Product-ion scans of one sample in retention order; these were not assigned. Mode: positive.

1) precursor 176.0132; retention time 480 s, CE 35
# Mass;RelativeIntensity
55.0224;0.06
56.0681;0.04
62.0898;0.04
73.9100;0.05
74.0355;0.04
75.9544;0.05
78.0351;0.05
93.1133;0.05
116.8868;0.04
132.9033;0.04
132.9159;0.05
135.0053;1.00
136.9845;0.10
141.9944;0.04
141.9996;0.04
143.9708;0.05
148.0184;0.10
153.0159;0.38
155.8794;0.05
155.9037;0.04
158.0031;0.35
170.9747;0.05

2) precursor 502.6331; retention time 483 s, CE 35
# Mass;RelativeIntensity
129.1210;0.36
131.9977;0.25
225.9780;0.33
302.7252;0.34
302.8406;0.29
425.1761;0.27
427.4179;0.33
427.6763;0.38
436.2521;0.32
436.4036;0.35
448.9290;0.35
449.0086;0.30
449.0709;0.30
482.1030;1.00

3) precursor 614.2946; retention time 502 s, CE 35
# Mass;RelativeIntensity
235.1104;0.22
275.1435;0.16
371.6749;0.16
404.8994;0.16
480.4921;0.42
481.7867;0.22
483.0735;0.42
497.1090;0.17
516.9740;0.22
517.3469;0.28
518.4607;0.41
518.8353;0.28
519.7148;0.21
519.9708;0.40
553.4333;0.19
560.3250;0.42
561.2013;0.52
562.9579;1.00
573.0186;0.17
594.2068;0.17
594.2274;0.17
612.6486;0.35

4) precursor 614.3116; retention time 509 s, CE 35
# Mass;RelativeIntensity
398.1027;0.18
438.9908;0.25
464.0915;0.16
481.7838;0.45
482.2386;0.16
483.0728;0.39
484.8855;0.20
516.2422;0.25
516.4991;0.19
517.9708;0.37
518.8367;0.34
527.0660;0.17
533.6621;0.18
536.9529;0.22
560.3264;0.63
561.2029;0.81
561.3224;0.17
562.9560;1.00
563.2039;0.25
563.8335;0.34
610.5714;0.36
612.6471;0.60

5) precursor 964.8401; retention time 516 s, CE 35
# Mass;RelativeIntensity
483.7274;0.37
516.9773;0.35
517.9811;0.27
518.3381;0.33
519.7142;0.43
520.3472;0.29
561.1951;0.58
561.6384;0.27
562.0746;0.35
563.5378;0.28
563.8410;0.65
610.5694;0.41
612.6476;0.54
613.6931;0.33
614.2669;0.27
615.7899;0.43
671.9616;0.34
675.7552;0.36
677.0278;0.61
750.2115;0.72
846.0765;0.49
962.2521;1.00

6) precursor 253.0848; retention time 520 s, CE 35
# Mass;RelativeIntensity
59.0670;0.42
62.9679;0.53
72.9544;0.52
72.9560;0.41
85.1018;0.47
93.0319;0.39
98.0472;0.40
98.0579;0.50
104.0183;0.48
104.9058;0.40
128.9703;0.53
147.9955;0.43
148.0188;0.51
151.0389;0.94
157.1590;0.41
157.1703;0.40
167.8517;0.39
167.8731;0.41
174.9926;1.00
197.2149;0.50
247.9275;0.49
247.9658;0.44

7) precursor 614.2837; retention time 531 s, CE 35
# Mass;RelativeIntensity
158.1339;0.54
387.6593;0.31
399.0274;0.29
434.4242;0.28
438.3618;0.33
479.8497;0.51
480.4952;0.67
483.0744;0.74
508.5621;0.28
511.3447;0.31
518.9656;0.68
519.2180;1.00
519.9691;0.39
520.3373;0.45
520.4675;0.26
534.1572;0.31
537.5933;0.33
552.6260;0.30
560.3256;0.78
584.1120;0.29
586.4847;0.37
610.5755;0.69

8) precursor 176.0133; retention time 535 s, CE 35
# Mass;RelativeIntensity
59.8969;0.13
61.0022;0.15
65.8984;0.19
75.9131;0.13
75.9211;0.12
88.8794;0.13
88.8823;0.13
91.0945;0.16
94.8549;0.15
105.8789;0.15
105.8815;0.12
106.1349;0.12
106.1433;0.14
125.1416;0.20
135.0054;1.00
136.1752;0.12
140.0114;0.13
143.8250;0.16
152.9796;0.12
152.9935;0.15
153.0159;0.66
174.1649;0.15

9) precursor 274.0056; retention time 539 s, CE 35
# Mass;RelativeIntensity
66.9918;0.45
66.9959;0.67
66.9979;0.50
84.8961;0.61
92.0009;0.49
94.9431;0.45
147.0017;0.43
155.1107;0.45
155.1239;0.54
157.8550;1.00
166.0757;0.50
166.0993;0.42
166.1172;0.44
168.8569;0.48

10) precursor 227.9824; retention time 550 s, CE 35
# Mass;RelativeIntensity
186.9563;1.00

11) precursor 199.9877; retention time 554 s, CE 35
# Mass;RelativeIntensity
158.9227;0.14
158.9613;1.00
172.0277;0.09

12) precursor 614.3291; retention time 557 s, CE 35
# Mass;RelativeIntensity
201.0859;0.21
373.8245;0.24
433.9788;0.19
450.5089;0.38
479.8546;0.39
480.4967;0.32
481.1323;0.21
483.7248;0.38
516.9811;0.31
517.7228;1.00
518.4633;0.32
518.8348;0.21
518.9804;0.23
519.2111;0.45
519.5886;0.37
520.3422;0.36
560.7594;0.20
561.1982;0.57
562.6600;0.19
562.9566;0.85
567.8849;0.35
610.9797;0.19

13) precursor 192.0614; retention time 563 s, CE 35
# Mass;RelativeIntensity
82.9099;0.17
86.0114;0.07
114.9642;0.07
114.9676;0.08
129.8926;0.16
151.0067;0.14
151.0133;0.07
151.0237;0.21
151.0360;0.10
151.0560;0.07
151.0604;0.33
156.1071;1.00
164.0412;0.09
164.0484;0.10
164.0573;0.10
164.0633;0.50
189.8956;0.19

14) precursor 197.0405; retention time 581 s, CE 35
# Mass;RelativeIntensity
89.0901;0.04
151.0062;0.04
151.0351;0.08
154.9675;0.15
155.9684;1.00
173.9788;0.20

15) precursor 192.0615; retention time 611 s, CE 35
# Mass;RelativeIntensity
61.9490;0.60
62.0799;0.41
86.0550;0.56
88.8792;0.42
98.1034;0.35
107.0053;0.60
113.8535;0.39
129.0824;0.33
129.0920;0.45
143.1591;0.43
150.9219;1.00
150.9564;0.92
151.0061;0.41
151.0245;0.79
151.0608;0.70
156.1071;0.91
171.1658;0.30
172.1517;0.31
172.1794;0.30
177.8763;0.31
183.0061;0.41
183.9285;0.33

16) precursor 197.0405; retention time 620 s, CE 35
# Mass;RelativeIntensity
72.9848;0.08
88.1112;0.07
104.0905;0.06
105.9049;0.07
107.8879;0.13
122.1110;0.10
130.9230;0.08
131.0435;0.08
151.0032;0.07
153.0764;0.08
153.0875;0.20
154.9674;0.25
155.0552;0.07
155.0633;0.09
155.9684;1.00
173.9787;0.17
176.0225;0.71
183.0068;0.07
183.0374;0.07
185.0277;0.60
190.2252;0.07
193.9221;0.07

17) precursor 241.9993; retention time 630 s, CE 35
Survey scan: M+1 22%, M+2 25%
# Mass;RelativeIntensity
64.9354;0.16
69.9233;0.09
69.9253;0.11
75.9692;0.09
78.8914;0.20
79.0634;0.13
79.0700;0.11
82.0075;0.19
82.9442;0.17
90.8825;0.10
129.1302;0.09
129.1478;0.12
156.1204;0.13
156.1510;0.10
156.1613;0.09
177.1086;0.10
202.9514;0.13
202.9619;1.00
202.9969;0.49
205.9769;0.10
225.9422;0.10
225.9862;0.36

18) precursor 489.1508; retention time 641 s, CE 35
# Mass;RelativeIntensity
146.0450;0.14
156.9002;0.11
163.8082;0.22
177.0877;0.11
208.0163;0.17
230.8799;0.10
238.9531;0.11
261.0769;0.13
284.3467;0.11
320.8660;0.51
350.6818;0.11
350.7630;1.00
352.7606;1.00
353.7737;0.19
354.9055;0.20
404.7945;0.10
404.8291;0.46
404.9894;0.22
433.4138;0.11
447.1502;0.10
447.2976;0.13
447.3943;0.10

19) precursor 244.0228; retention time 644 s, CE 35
# Mass;RelativeIntensity
61.0093;0.48
67.9124;0.50
67.9162;0.97
70.0399;0.54
72.9265;0.94
72.9383;0.48
85.0693;0.55
86.9850;0.52
87.0865;0.55
92.1002;0.50
104.8692;0.60
105.1283;0.48
118.8499;0.83
123.9004;1.00
135.0207;0.64
142.9388;0.91
145.8371;0.73
156.1234;0.48
174.2183;0.50
203.8608;0.50
203.8903;0.83
203.9512;0.58

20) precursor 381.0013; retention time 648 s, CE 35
# Mass;RelativeIntensity
296.8035;1.00

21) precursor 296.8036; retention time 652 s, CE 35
# Mass;RelativeIntensity
212.8420;1.00

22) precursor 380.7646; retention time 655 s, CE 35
# Mass;RelativeIntensity
296.8032;1.00

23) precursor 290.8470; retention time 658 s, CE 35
# Mass;RelativeIntensity
206.8857;1.00

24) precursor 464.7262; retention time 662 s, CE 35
# Mass;RelativeIntensity
380.7650;1.00

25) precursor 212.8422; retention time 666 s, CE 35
# Mass;RelativeIntensity
56.9446;0.06
60.9701;0.05
62.8890;0.05
62.8909;0.05
62.9608;0.05
75.0734;0.06
75.0774;0.05
82.9414;0.06
98.0855;0.05
98.0927;0.04
98.0953;0.08
100.8999;0.05
103.0946;0.06
109.1073;0.06
123.8961;0.06
131.9620;0.07
131.9831;0.05
142.0488;0.05
143.0895;0.09
146.8734;0.05
146.8792;0.07
212.8423;1.00

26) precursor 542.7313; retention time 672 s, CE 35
# Mass;RelativeIntensity
290.8469;0.11
374.8075;0.09
458.7689;1.00
458.8635;0.06

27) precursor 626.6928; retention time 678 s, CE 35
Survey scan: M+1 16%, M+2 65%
# Mass;RelativeIntensity
428.3018;0.13
480.4896;0.26
482.1030;0.20
517.7232;0.41
517.9725;0.13
518.3400;0.15
518.5894;0.15
519.2153;0.26
520.1002;0.12
520.3294;0.14
520.4669;0.18
520.7197;0.19
542.7315;1.00
546.3388;0.10
560.3262;0.26
560.7629;0.13
562.9585;0.20
563.5367;0.13
563.8335;0.18
570.3775;0.10
609.1077;0.10
615.7952;0.15

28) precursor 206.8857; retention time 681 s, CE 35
# Mass;RelativeIntensity
122.9244;1.00

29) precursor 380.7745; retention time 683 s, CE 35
# Mass;RelativeIntensity
212.8518;0.11
296.8128;1.00
334.7691;0.29

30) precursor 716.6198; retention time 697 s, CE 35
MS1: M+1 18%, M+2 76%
# Mass;RelativeIntensity
249.2289;0.13
337.3588;0.15
394.9176;0.16
480.7237;0.12
481.7798;0.19
482.1034;0.30
483.7260;0.26
517.6195;0.19
517.7195;0.64
517.9714;0.13
518.0990;0.13
519.9546;0.15
520.3415;0.19
520.4678;0.18
520.7205;0.14
523.7336;0.12
528.9662;0.14
562.0799;0.25
562.9528;0.40
612.6514;0.35
614.2856;1.00
675.7555;0.25

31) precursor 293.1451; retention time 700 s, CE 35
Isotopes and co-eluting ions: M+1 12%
# Mass;RelativeIntensity
147.0764;1.00
147.1240;0.05
166.9261;0.04
275.1233;0.07
287.3111;0.04

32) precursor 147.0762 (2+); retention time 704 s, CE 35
# Mass;RelativeIntensity
130.0497;1.00
147.0762;0.75

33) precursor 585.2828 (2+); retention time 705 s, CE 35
# Mass;RelativeIntensity
479.8503;0.49
480.4928;0.73
502.5822;0.64
517.7184;0.62
519.5931;0.47
519.7236;0.42
519.9816;0.44
520.3402;0.59
520.4711;0.40
560.7637;0.45
561.6351;0.43
562.0765;0.49
562.9486;0.89
610.5667;0.55
674.4854;0.62
675.7588;1.00
677.0252;0.65
843.1106;0.82
847.0851;0.51
959.7040;0.60
964.8374;0.73
967.4344;0.72

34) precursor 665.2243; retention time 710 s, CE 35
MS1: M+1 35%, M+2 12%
# Mass;RelativeIntensity
178.8654;0.18
441.9537;0.23
481.7130;0.16
481.9943;0.21
482.1036;0.25
483.0754;0.36
517.3428;0.18
517.4661;0.25
517.7190;1.00
517.9131;0.15
518.2222;0.15
518.4633;0.42
518.9600;0.19
519.5945;0.27
520.3415;0.38
560.3208;0.34
561.6415;0.23
562.9567;0.65
563.8379;0.46
612.6503;0.62
613.6885;0.26
614.2158;0.15

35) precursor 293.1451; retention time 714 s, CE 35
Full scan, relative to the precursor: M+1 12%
# Mass;RelativeIntensity
74.8939;0.80
74.8977;0.40
74.9016;0.43
83.9405;0.43
83.9426;0.43
83.9582;0.68
89.1148;0.77
89.9380;0.40
89.9435;0.60
89.9454;0.56
112.0021;0.48
112.0105;0.53
127.8554;0.50
163.8100;1.00
205.8620;0.40
205.9195;0.61
270.8115;0.39
270.8583;0.41
270.8993;0.50

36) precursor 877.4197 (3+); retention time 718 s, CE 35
# Mass;RelativeIntensity
368.5844;0.42
482.1046;0.36
517.7228;0.69
519.2153;0.45
520.3380;0.41
520.4702;0.34
560.3256;0.65
561.2004;0.68
562.9581;0.74
612.6436;0.34
614.7423;0.44
747.0952;0.42
748.6371;0.36
751.7783;0.31
839.1758;0.40
841.1415;0.37
843.1017;1.00
957.1321;0.33
959.6830;0.61
962.2465;0.75
967.4589;0.32
1682.1884;0.42

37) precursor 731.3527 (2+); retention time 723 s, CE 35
# Mass;RelativeIntensity
252.2839;0.28
368.5600;0.31
394.9199;0.34
425.2729;0.36
479.8499;0.29
517.7186;1.00
517.9698;0.42
518.3439;0.32
519.2126;0.46
519.5896;0.44
520.2191;0.34
560.3257;0.55
561.1954;0.71
562.9560;0.77
563.8355;0.55
612.6489;0.66
614.7463;0.70
747.0938;0.30
843.1074;0.55
959.6889;0.93
966.1297;0.38
1124.1455;0.62

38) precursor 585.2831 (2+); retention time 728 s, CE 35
# Mass;RelativeIntensity
368.5745;0.32
448.2632;0.45
480.4936;0.53
483.0785;0.43
517.7188;0.48
518.3439;0.33
519.5884;0.41
560.3226;0.81
561.1960;1.00
612.6526;0.93
613.6994;0.43
614.3126;0.33
675.7644;0.41
677.0304;0.46
747.0987;0.40
750.2097;0.86
843.0972;0.74
959.6448;0.40
962.2397;0.59
1030.4952;0.33
1124.1166;0.34
1127.6462;0.44

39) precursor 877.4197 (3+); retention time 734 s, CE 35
# Mass;RelativeIntensity
368.5836;0.35
483.0726;0.39
517.2206;0.29
517.9669;0.36
519.2142;0.54
519.9655;0.30
520.7159;0.46
552.8491;0.27
562.0781;0.29
562.9557;0.79
614.7512;0.49
748.6478;0.30
843.1083;0.56
845.0921;0.23
847.0827;0.26
959.6913;0.32
962.2515;0.70
964.8361;1.00
1124.1140;0.43
1127.6399;0.45
1382.0776;0.34
1539.0546;0.31

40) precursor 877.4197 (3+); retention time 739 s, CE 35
# Mass;RelativeIntensity
448.5447;0.24
483.0739;0.31
517.7165;0.60
519.7148;0.25
520.3460;0.31
520.4647;0.33
520.7145;0.28
560.3265;0.27
560.7643;0.25
561.1922;0.48
612.6501;0.44
614.7428;0.34
677.0251;0.52
747.0936;0.44
959.6891;0.53
962.2495;0.87
964.8345;1.00
1125.8936;0.41
1129.3855;0.27
1279.4484;0.24
1382.1118;0.46
1842.7823;0.53

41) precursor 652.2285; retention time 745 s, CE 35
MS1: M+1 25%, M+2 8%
# Mass;RelativeIntensity
325.1125;0.25
446.8809;0.16
450.5084;0.28
481.7927;0.22
483.0734;0.26
490.1778;1.00
502.2772;0.22
516.9752;0.27
517.0391;0.16
517.9595;0.19
520.3404;0.26
520.4636;0.31
520.9677;0.16
559.8876;0.16
560.3156;0.29
561.1981;0.54
561.6318;0.23
562.0732;0.33
563.8367;0.39
610.5591;0.28
612.6489;0.50
614.3257;0.31

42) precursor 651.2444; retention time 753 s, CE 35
# Mass;RelativeIntensity
483.7239;0.15
517.7206;0.37
517.9703;0.20
518.3395;0.15
518.4666;0.25
518.7209;0.14
518.8425;0.20
518.9704;0.14
519.2139;0.30
520.2262;0.14
520.3400;0.24
520.4663;0.26
520.7190;0.21
520.8452;0.14
543.4861;0.14
560.3239;0.36
561.1973;0.45
589.4681;0.14
612.6488;0.34
614.0403;0.15
614.3174;1.00
616.8643;0.15

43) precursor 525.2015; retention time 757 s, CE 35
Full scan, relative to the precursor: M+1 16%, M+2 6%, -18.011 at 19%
# Mass;RelativeIntensity
154.8659;0.21
154.8787;0.25
276.7823;0.24
298.9138;0.33
311.9656;0.22
321.1422;0.55
325.0880;0.25
325.1146;0.22
431.8132;0.37
434.4223;0.21
446.1432;0.24
448.5368;0.60
450.0319;0.48
454.2139;0.21
454.2976;0.23
460.7413;1.00
481.1365;0.47
481.3691;0.28
482.1038;0.74
518.8381;0.31
518.9767;0.21
520.3474;0.54

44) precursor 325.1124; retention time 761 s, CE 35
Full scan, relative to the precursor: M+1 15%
# Mass;RelativeIntensity
268.1444;1.00
269.1480;0.32

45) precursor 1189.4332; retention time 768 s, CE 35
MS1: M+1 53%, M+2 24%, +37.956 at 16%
# Mass;RelativeIntensity
481.1355;0.53
516.2442;0.29
516.9740;0.29
517.7213;0.68
520.3448;0.38
520.7172;0.31
552.8950;0.32
561.1980;0.56
562.0774;0.43
562.9549;1.00
610.5728;0.36
612.6518;0.41
675.7570;0.37
677.0260;0.50
747.0938;0.52
748.6520;0.53
959.6917;0.52
962.2435;0.92
964.8403;0.94
1122.3774;0.41
1123.6299;0.30
1125.8845;0.52

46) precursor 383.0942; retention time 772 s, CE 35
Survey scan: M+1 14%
# Mass;RelativeIntensity
96.1090;0.50
96.1163;0.32
98.1357;0.30
101.9553;0.36
101.9615;0.44
118.0144;0.42
118.0205;0.35
122.8818;0.33
149.9971;0.35
151.9859;0.35
152.0006;0.34
203.0148;1.00
218.8274;0.44
245.0706;0.44
354.3305;0.33
366.1308;0.34
366.3288;0.44

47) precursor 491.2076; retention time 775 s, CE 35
# Mass;RelativeIntensity
167.0536;0.24
220.2570;0.29
227.0018;0.25
227.0222;0.29
233.1309;0.45
284.2528;0.26
284.9343;0.40
394.7370;0.25
394.7895;0.40
409.9032;0.27
410.0628;0.31
417.3065;0.56
434.9449;0.31
480.4934;0.91
481.1345;1.00

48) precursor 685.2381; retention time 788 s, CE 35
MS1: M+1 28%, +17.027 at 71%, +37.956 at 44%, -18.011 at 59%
# Mass;RelativeIntensity
251.2465;0.20
352.2566;0.21
373.3721;0.23
395.3144;0.28
479.8493;0.38
480.4959;0.53
481.1384;0.50
481.3494;0.30
517.7210;0.40
518.0882;0.23
518.3416;0.39
518.8484;0.38
541.2658;0.29
552.8512;0.30
560.7655;0.28
561.1975;0.62
562.0742;0.57
562.9559;1.00
610.5735;0.40
612.6498;0.53
613.6882;0.27
614.7426;0.48

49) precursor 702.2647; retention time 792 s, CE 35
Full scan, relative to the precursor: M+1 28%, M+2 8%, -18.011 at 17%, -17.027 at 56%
# Mass;RelativeIntensity
471.0912;0.18
471.1634;0.24
482.1074;0.43
516.9741;0.41
518.4648;0.41
518.5380;0.19
518.8381;0.40
519.3127;0.27
519.7111;0.21
520.2089;0.23
526.8624;0.37
537.7089;0.20
537.8450;0.22
538.2575;0.23
541.6955;0.28
561.1973;1.00
614.7437;0.30
635.4036;0.22
635.8945;0.28
673.2277;0.56
675.7501;0.36
677.0214;0.44

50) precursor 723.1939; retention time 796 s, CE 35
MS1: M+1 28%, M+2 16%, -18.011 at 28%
# Mass;RelativeIntensity
410.9079;0.13
445.8273;0.13
479.8469;0.21
480.7982;0.10
481.1370;0.14
482.7442;0.11
516.2305;0.14
517.2295;0.11
517.3485;0.13
517.7225;0.62
518.0903;0.24
518.9684;0.11
519.5880;0.19
560.3207;0.29
562.9568;0.50
585.0991;0.10
612.6488;0.36
614.3342;1.00
615.8027;0.25
615.9540;0.13
675.7562;0.35
677.0277;0.23

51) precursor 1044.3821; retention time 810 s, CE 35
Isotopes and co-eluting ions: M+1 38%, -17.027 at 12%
# Mass;RelativeIntensity
439.2137;0.33
516.9760;0.48
517.7203;0.99
518.7120;0.48
518.8385;0.36
519.2136;0.53
560.3227;0.71
560.7667;0.31
561.1967;0.73
562.9555;0.97
563.8378;0.37
610.5686;0.45
612.6491;0.87
614.3309;0.98
673.2271;0.55
674.4868;0.31
675.7596;0.62
677.0284;0.67
959.6884;0.68
962.2509;1.00
964.8369;0.88
966.1243;0.35

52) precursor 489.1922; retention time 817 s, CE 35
# Mass;RelativeIntensity
134.1421;0.34
134.1530;0.35
179.9929;0.39
193.0280;0.28
210.0462;0.24
220.8203;0.25
221.0350;0.25
221.0424;0.26
258.1771;0.35
282.0708;0.37
282.0904;0.29
367.7163;0.29
433.9001;0.31
434.1499;0.29
479.8577;0.59
480.1808;0.52
480.3799;0.27
480.4962;1.00
481.1413;0.64
481.5661;0.27
481.7192;0.31
481.8595;0.32

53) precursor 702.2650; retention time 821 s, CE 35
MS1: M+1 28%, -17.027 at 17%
# Mass;RelativeIntensity
373.8409;0.16
481.7827;0.25
516.9755;0.25
517.2299;0.17
517.7220;0.34
518.4673;0.23
519.2167;0.46
520.3419;0.16
520.4736;0.19
560.3308;0.25
560.7637;0.22
562.9587;0.24
563.8353;0.20
564.4304;0.21
589.0849;0.14
610.5706;0.24
612.6500;0.31
613.6909;0.17
614.3293;1.00
617.0765;0.18
673.2274;0.26
677.0303;0.25

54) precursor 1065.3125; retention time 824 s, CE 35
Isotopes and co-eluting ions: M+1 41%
# Mass;RelativeIntensity
517.7233;0.60
518.4662;0.17
518.8398;0.27
519.2198;0.35
520.2167;0.27
560.3217;0.56
561.2005;0.60
562.9559;0.85
563.8366;0.61
571.7334;0.17
612.6517;0.29
613.6957;0.27
614.3203;1.00
614.4226;0.18
615.7959;0.31
748.6384;0.33
750.2070;0.30
756.6357;0.17
843.1021;0.80
959.6986;0.54
962.2538;0.78
964.8319;0.75

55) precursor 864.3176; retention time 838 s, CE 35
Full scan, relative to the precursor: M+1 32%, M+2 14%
# Mass;RelativeIntensity
401.4649;0.19
480.4966;0.29
490.0218;0.16
517.7233;0.53
517.9711;0.32
518.0901;0.30
518.8391;0.27
519.2142;0.58
519.7086;0.15
552.6716;0.14
559.7792;0.13
562.9565;0.88
610.5884;0.29
613.6959;0.29
614.3336;1.00
673.2260;0.39
675.7564;0.43
675.9041;0.16
748.0289;0.15
750.2084;0.31
851.0007;0.15
851.4841;0.13

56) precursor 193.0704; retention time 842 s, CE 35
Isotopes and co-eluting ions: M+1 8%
# Mass;RelativeIntensity
50.9946;0.31
66.9533;0.23
79.9622;0.21
85.9825;0.40
97.1317;0.31
97.1358;0.22
100.9217;0.17
161.8556;0.24
161.8759;0.18
163.0755;0.49
165.0547;1.00
165.0675;0.24
174.1487;0.69
175.0426;0.64
175.0866;0.44

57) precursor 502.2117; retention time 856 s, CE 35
# Mass;RelativeIntensity
155.9806;0.69
187.1008;1.00
218.9535;0.59
218.9795;0.57
240.7897;0.57
266.2899;0.50
268.8222;0.77
268.8640;0.50
319.8863;0.65
321.8658;0.62
321.9576;0.63
321.9772;0.50
376.8064;0.58
379.8841;0.75
379.9268;0.66
425.2257;0.56
476.2539;0.79
476.3093;0.69
481.8913;0.55
481.9952;0.69
494.7051;0.86
494.8065;0.67

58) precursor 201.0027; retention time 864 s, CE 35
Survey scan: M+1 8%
# Mass;RelativeIntensity
182.9922;1.00
201.0027;0.84

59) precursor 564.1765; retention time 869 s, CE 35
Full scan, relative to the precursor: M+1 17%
# Mass;RelativeIntensity
159.9000;0.31
194.8930;0.23
223.7480;0.22
367.9269;0.24
453.0940;0.72
453.2065;0.23
464.8636;0.28
481.5220;0.30
512.7089;0.27
517.4736;0.31
517.7184;1.00
519.2122;0.81
519.7067;0.33
519.9704;0.24
520.0916;0.23
520.1932;0.23
520.3439;0.56
520.4697;0.34
520.7163;0.75
552.5212;0.29
559.6886;0.30
560.3245;0.80

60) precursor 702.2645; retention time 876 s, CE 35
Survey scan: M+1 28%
# Mass;RelativeIntensity
214.1155;0.14
480.4964;0.35
481.7801;0.26
502.6925;0.15
516.8220;0.14
516.9755;0.19
517.3468;0.25
517.7175;0.29
519.9713;0.17
528.1130;0.27
532.9454;0.15
540.1305;0.24
561.1993;0.64
561.6354;0.19
562.6454;0.16
614.0493;0.21
614.3172;1.00
614.7468;0.33
615.7928;0.22
616.3245;0.19
674.4934;0.29
675.3464;0.17

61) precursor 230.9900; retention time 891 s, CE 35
# Mass;RelativeIntensity
66.8824;0.51
68.9144;0.47
78.8747;0.49
78.8793;0.57
89.1222;0.48
89.1240;0.53
92.8679;0.58
92.8698;0.48
97.9989;0.58
98.0085;0.51
98.0987;0.51
99.0444;0.51
107.1047;0.53
110.9971;0.50
117.9461;0.93
147.0598;0.47
147.0883;0.67
183.0398;1.00
194.1714;0.87
205.1975;0.61
217.9560;0.67
228.0119;0.85

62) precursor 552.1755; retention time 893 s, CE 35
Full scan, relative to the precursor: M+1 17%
# Mass;RelativeIntensity
152.9952;0.24
171.8372;0.22
197.7748;0.17
272.0024;0.18
332.8901;0.20
398.1650;0.31
413.7052;0.17
433.9360;0.18
444.7166;0.25
444.9134;0.17
482.9428;0.17
517.1107;0.17
517.3506;0.45
517.7211;1.00
518.4674;0.51
518.5900;0.23
518.8343;0.49
518.9695;0.27
519.2147;0.79
519.3541;0.24
520.3427;0.48
520.7218;0.60

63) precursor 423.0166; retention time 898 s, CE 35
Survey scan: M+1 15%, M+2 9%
# Mass;RelativeIntensity
188.1264;0.05
230.9904;0.36
299.0069;0.08
306.0014;0.07
316.9341;0.04
317.0182;0.45
317.0634;0.04
317.1082;0.52
318.9985;0.12
327.9826;0.05
334.9898;0.11
338.9070;0.05
342.9973;0.15
360.9770;0.05
361.0079;0.28
361.0988;0.09
387.0781;0.15
404.9986;1.00
405.0890;0.38

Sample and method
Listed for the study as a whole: Petroselinum crispum, blank sample
Acquired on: LTQ-FT (Thermo Fisher Scientific)
Sample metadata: tissue: root; organism: Petroselinum crispum; treatment: cultivation shelf grown
Study: LC-MS analysis of parsley
